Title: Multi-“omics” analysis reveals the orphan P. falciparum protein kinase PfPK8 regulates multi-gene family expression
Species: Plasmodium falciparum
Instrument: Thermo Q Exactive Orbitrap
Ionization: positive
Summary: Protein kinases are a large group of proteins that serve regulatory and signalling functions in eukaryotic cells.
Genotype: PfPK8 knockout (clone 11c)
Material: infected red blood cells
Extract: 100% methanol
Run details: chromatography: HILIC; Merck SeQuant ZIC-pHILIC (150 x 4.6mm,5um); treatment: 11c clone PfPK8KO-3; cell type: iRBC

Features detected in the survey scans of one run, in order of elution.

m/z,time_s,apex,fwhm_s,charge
1202.335,235,4.5e5,4,-
248.058,235,4.4e5,13,-
429.372,235,3.4e5,9,-
225.043,235,3.2e5,5,-
224.064,235,3.0e5,13,-
610.134,235,2.9e5,8,-
92.733,235,2.6e5,5,-
373.099,235,2.6e5,12,-
1207.312,236,8.4e5,5,-
299.258,236,8.0e5,10,-
502.316,236,7.9e5,17,-
648.628,236,7.0e5,16,-
360.274,236,6.9e5,5,-
374.290,236,6.6e5,7,-
830.568,237,7.0e5,8,-
90.066,238,8.6e5,13,-
463.131,238,8.4e5,4,-
89.618,239,5.0e5,19,-
420.155,239,2.8e5,7,-
86.728,240,1.0e6,12,-
273.206,240,9.4e5,5,-
372.101,240,8.3e5,5,-
271.226,240,4.6e5,12,-
820.586,240,4.1e5,6,-
332.242,241,9.9e5,5,-
89.954,241,9.5e5,11,-
722.559,241,8.6e5,5,-
346.258,241,8.0e5,8,-
90.178,241,2.9e5,22,-
189.640,241,2.6e5,7,-
228.179,241,2.6e5,17,-
681.518,242,8.1e5,7,-
332.119,242,4.1e5,10,-
739.510,242,1.1e6,19,-
86.839,242,3.3e5,26,-
92.957,242,3.2e5,18,-
259.190,243,1.0e6,9,-
184.074,243,7.6e5,21,-
389.111,243,4.5e5,10,-
778.599,243,4.3e5,7,-
752.518,244,6.6e5,8,-
797.588,245,1.0e6,16,-
89.954,245,8.7e5,12,-
346.222,245,6.4e5,10,-
85.842,245,3.3e5,28,-
793.558,246,4.6e5,6,-
224.063,246,4.1e5,6,-
225.060,246,2.6e5,9,-
789.542,247,5.4e5,22,-
189.891,247,3.3e5,16,-
245.174,248,1.1e6,5,-
86.066,248,1.0e6,15,-
692.522,248,9.8e5,26,-
784.430,248,4.5e5,5,-
100.075,248,4.3e5,7,-
400.306,249,6.8e5,19,-
786.447,249,5.7e5,5,-
86.177,249,4.0e5,10,-
87.847,249,3.1e5,80,-
248.059,251,2.7e5,9,-
681.517,252,4.0e5,5,-
288.217,252,3.4e5,5,-
331.254,252,3.5e5,7,-
798.597,253,9.6e5,13,-
298.274,253,9.3e5,10,-
627.066,253,7.1e5,8,-
213.149,253,4.3e5,12,-
119.085,253,4.2e5,27,-
229.179,253,2.9e5,5,-
656.415,254,1.0e6,4,-
632.523,254,6.1e5,6,-
267.171,254,6.0e5,12,-
649.911,255,1.1e6,7,-
654.315,255,7.5e5,5,-
86.178,255,3.6e5,70,-
224.063,255,3.4e5,9,-
758.713,256,9.6e5,12,-
623.094,256,8.2e5,6,-
190.395,256,4.6e5,26,-
314.277,256,3.8e5,10,-
649.508,257,1.1e6,5,-
700.221,257,9.8e5,5,-
1206.312,257,9.1e5,9,-
215.164,257,4.1e5,15,-
623.395,258,1.0e6,6,-
89.842,258,8.3e5,9,-
627.698,258,7.0e5,7,-
86.066,258,6.9e5,5,-
651.412,259,9.7e5,6,-
695.438,259,8.3e5,7,-
234.170,259,6.7e5,8,-
199.133,259,6.1e5,8,-
276.728,259,5.2e5,8,-
197.152,259,2.7e5,12,-
86.952,261,1.0e6,6,-
623.195,261,1.0e6,3,-
705.583,261,9.9e5,18,-
653.913,261,9.2e5,14,-
675.982,261,8.8e5,16,-
631.955,261,8.2e5,7,-
676.093,261,3.7e5,7,-
636.504,262,1.1e6,11,-
276.180,262,9.9e5,10,-
641.740,262,9.4e5,6,-
656.526,262,9.4e5,6,-
631.844,262,9.0e5,8,-
86.066,262,8.9e5,6,-
647.910,262,6.4e5,11,-
118.086,262,6.2e5,20,-
259.166,262,3.6e5,11,-
641.517,263,8.6e5,7,-
339.289,263,5.7e5,6,-
764.530,263,3.3e5,6,-
695.328,263,1.1e6,8,-
627.798,263,1.0e6,6,-
661.196,263,1.0e6,18,-
618.992,263,7.9e5,7,-
622.062,263,7.3e5,14,-
741.466,263,6.1e5,7,-
627.596,264,1.1e6,9,-
650.114,264,1.0e6,9,-
693.837,264,9.6e5,12,-
632.401,265,1.0e6,11,-
627.899,265,1.0e6,6,-
690.433,265,1.0e6,13,-
614.391,265,9.5e5,12,-
777.616,265,8.1e5,10,-
656.080,265,7.3e5,6,-
190.269,265,3.7e5,95,-
201.148,265,3.6e5,15,-
1133.300,265,3.3e5,11,-
183.137,265,2.1e5,8,-
676.326,266,1.1e6,11,-
671.924,266,1.0e6,5,-
538.148,266,9.8e5,5,-
304.175,266,3.1e5,14,-
680.874,267,8.9e5,6,-
628.098,267,7.9e5,5,-
671.624,267,7.7e5,15,-
851.785,267,3.3e5,8,-
641.105,268,8.8e5,8,-
649.508,268,8.7e5,9,-
646.742,268,8.4e5,10,-
617.057,268,7.9e5,6,-
86.066,268,7.2e5,6,-
735.505,268,3.2e5,9,-
201.112,268,2.5e5,6,-
204.123,268,2.0e5,6,-
86.952,269,1.0e6,17,-
623.495,269,1.0e6,12,-
684.931,269,9.0e5,15,-
731.602,269,7.4e5,13,-
646.854,269,7.2e5,7,-
1207.321,269,4.9e5,11,-
247.166,269,3.5e5,9,-
660.973,270,1.1e6,19,-
538.145,270,1.0e6,16,-
695.661,270,8.8e5,8,-
761.735,270,8.6e5,5,-
185.117,270,7.9e5,6,-
1203.334,270,7.5e5,18,-
229.143,270,3.3e5,23,-
245.138,270,3.0e5,11,-
631.900,271,9.3e5,10,-
220.154,271,9.3e5,9,-
848.770,271,8.8e5,7,-
89.842,271,6.7e5,6,-
833.588,271,3.1e5,14,-
300.290,271,2.7e5,6,-
342.309,272,2.2e5,7,-
297.083,272,2.1e5,5,-
646.408,273,1.1e6,16,-
822.601,273,8.1e5,14,-
649.612,273,7.4e5,10,-
641.742,273,7.2e5,5,-
87.287,273,6.7e5,14,-
304.248,273,3.1e5,15,-
685.653,274,1.1e6,13,-
645.406,274,1.0e6,7,-
816.703,274,9.9e5,15,-
641.306,274,8.8e5,7,-
656.193,274,8.6e5,17,-
899.789,274,8.5e5,13,-
618.893,274,7.6e5,17,-
645.509,274,6.7e5,7,-
428.373,275,7.6e5,12,-
873.771,275,7.3e5,16,-
902.813,275,7.3e5,18,-
800.614,275,7.1e5,7,-
695.439,275,5.8e5,4,-
985.263,275,3.9e5,11,-
373.233,275,3.1e5,10,-
290.160,276,2.5e5,10,-
480.309,277,8.4e5,11,-
870.756,277,2.9e5,12,-
400.306,277,2.5e5,8,-
279.159,278,9.7e5,19,-
248.149,278,8.5e5,10,-
525.374,278,8.1e5,9,-
86.066,278,7.0e5,7,-
